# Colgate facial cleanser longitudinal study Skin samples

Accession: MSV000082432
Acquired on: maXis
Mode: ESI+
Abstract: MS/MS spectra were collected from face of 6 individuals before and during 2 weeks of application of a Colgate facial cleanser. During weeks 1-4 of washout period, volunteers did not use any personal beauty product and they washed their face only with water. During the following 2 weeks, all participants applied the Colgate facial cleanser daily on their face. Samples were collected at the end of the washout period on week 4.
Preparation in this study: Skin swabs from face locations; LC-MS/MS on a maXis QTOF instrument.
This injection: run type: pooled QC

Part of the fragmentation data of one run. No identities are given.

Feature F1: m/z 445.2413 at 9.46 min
strong (>30%): 331.214 443.254 443.333 445.244
medium (5-30%): 175.121 225.047 233.072 239.126 245.094 303.182 309.190 315.187 359.014 359.038 371.240 373.203 393.221 397.045 409.252 427.108 429.098
weak (<5%): 359.352

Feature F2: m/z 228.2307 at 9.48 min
strong (>30%): 97.101 107.083 111.110 209.151 212.162 221.907

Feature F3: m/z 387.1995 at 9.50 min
strong (>30%): 104.074 113.060 165.128 181.158 181.982 193.153 211.094 245.233 283.269 322.203 339.335 343.207 347.150 353.150 371.233 385.187 385.256 385.345

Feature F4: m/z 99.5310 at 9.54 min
strong (>30%): 99.057
medium (5-30%): 99.043

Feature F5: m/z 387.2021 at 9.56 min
strong (>30%): 387.197
medium (5-30%): 83.050 103.053 111.036 124.082 169.104 193.126 211.131 225.049 233.105 235.106 252.994 265.150 287.153 295.978 308.197 313.207 314.190 321.275 329.204 330.178 335.182 338.342 340.352 385.222 385.264 385.386

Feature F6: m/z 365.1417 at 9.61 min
strong (>30%): 99.045 111.082 117.094 126.130 151.104 196.864 225.127 243.104 247.168 305.269 307.158 309.205 345.272 347.251 363.220 363.278
medium (5-30%): 249.242 342.237 361.776

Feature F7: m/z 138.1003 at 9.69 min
strong (>30%): 95.088 138.098

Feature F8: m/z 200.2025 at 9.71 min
strong (>30%): 200.202
medium (5-30%): 88.076 130.121 156.138 177.958

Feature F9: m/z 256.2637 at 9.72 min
strong (>30%): 256.266
medium (5-30%): 93.073 156.883 185.102 233.006 237.186

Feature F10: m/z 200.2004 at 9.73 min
strong (>30%): 200.201
medium (5-30%): 185.011

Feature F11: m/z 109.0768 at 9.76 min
strong (>30%): 109.076
medium (5-30%): 97.990

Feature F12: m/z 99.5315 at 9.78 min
strong (>30%): 99.055 99.514

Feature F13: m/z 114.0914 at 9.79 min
strong (>30%): 114.091
medium (5-30%): 97.065

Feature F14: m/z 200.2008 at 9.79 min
strong (>30%): 200.198
medium (5-30%): 101.055 113.062 151.981 154.120 177.962 178.939

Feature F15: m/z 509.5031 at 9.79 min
strong (>30%): 254.244 282.280 299.307 509.508
medium (5-30%): 99.043 179.127 183.215 219.132 225.038 226.211 235.127 243.239 253.103 256.273 265.191 266.115 267.141 271.267 283.278 310.313 326.991 329.208 373.025 419.315 427.042 450.294 453.245 457.026 495.242 507.242 507.296
weak (<5%): 175.034 260.119 492.931

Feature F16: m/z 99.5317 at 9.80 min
strong (>30%): 99.049
medium (5-30%): 99.116

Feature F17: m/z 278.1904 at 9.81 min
strong (>30%): 234.135 278.193
medium (5-30%): 99.116 143.108 191.080 195.029 201.161 231.102 231.127 236.084
weak (<5%): 222.745

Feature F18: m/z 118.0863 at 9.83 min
strong (>30%): 118.086
weak (<5%): 103.952

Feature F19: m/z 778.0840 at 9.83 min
strong (>30%): 693.992
medium (5-30%): 83.087 87.044 174.133 196.089 215.967 225.001 235.981 245.939 247.245 256.263 297.183 297.928 314.975 317.940 325.313 347.996 349.165 367.956 388.011 405.210 449.951 449.983 463.247 493.420 535.292 541.952 553.285 561.958 563.978 694.982 736.050 737.043 775.111 775.657 776.402

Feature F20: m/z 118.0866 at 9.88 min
strong (>30%): 118.088
medium (5-30%): 98.951
weak (<5%): 100.117

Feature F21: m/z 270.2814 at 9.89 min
strong (>30%): 212.135 222.905 224.130 248.004 252.162 253.230 270.281
medium (5-30%): 149.074 206.040 235.099 250.795 253.147 254.242 265.184

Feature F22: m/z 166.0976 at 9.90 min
strong (>30%): 166.099
medium (5-30%): 124.088 143.994 149.077
weak (<5%): 125.068

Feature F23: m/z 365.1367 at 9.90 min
strong (>30%): 365.137
medium (5-30%): 107.965 202.097 231.054 264.176 296.167 305.204 363.246
weak (<5%): 111.120 137.059 180.073 193.079 220.914 223.092 262.133 264.850 279.163 307.167 311.183 318.215 341.240 344.162 349.179 363.135

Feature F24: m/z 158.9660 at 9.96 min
strong (>30%): 97.969 141.958
medium (5-30%): 113.966 131.973 135.969 140.951

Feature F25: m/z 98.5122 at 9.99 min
strong (>30%): 87.004 96.008
medium (5-30%): 86.010 88.968 97.010
weak (<5%): 88.004 88.024 94.945

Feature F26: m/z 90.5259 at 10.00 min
strong (>30%): 87.003 87.503
medium (5-30%): 88.024 88.501 90.523

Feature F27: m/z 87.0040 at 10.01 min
strong (>30%): 87.014
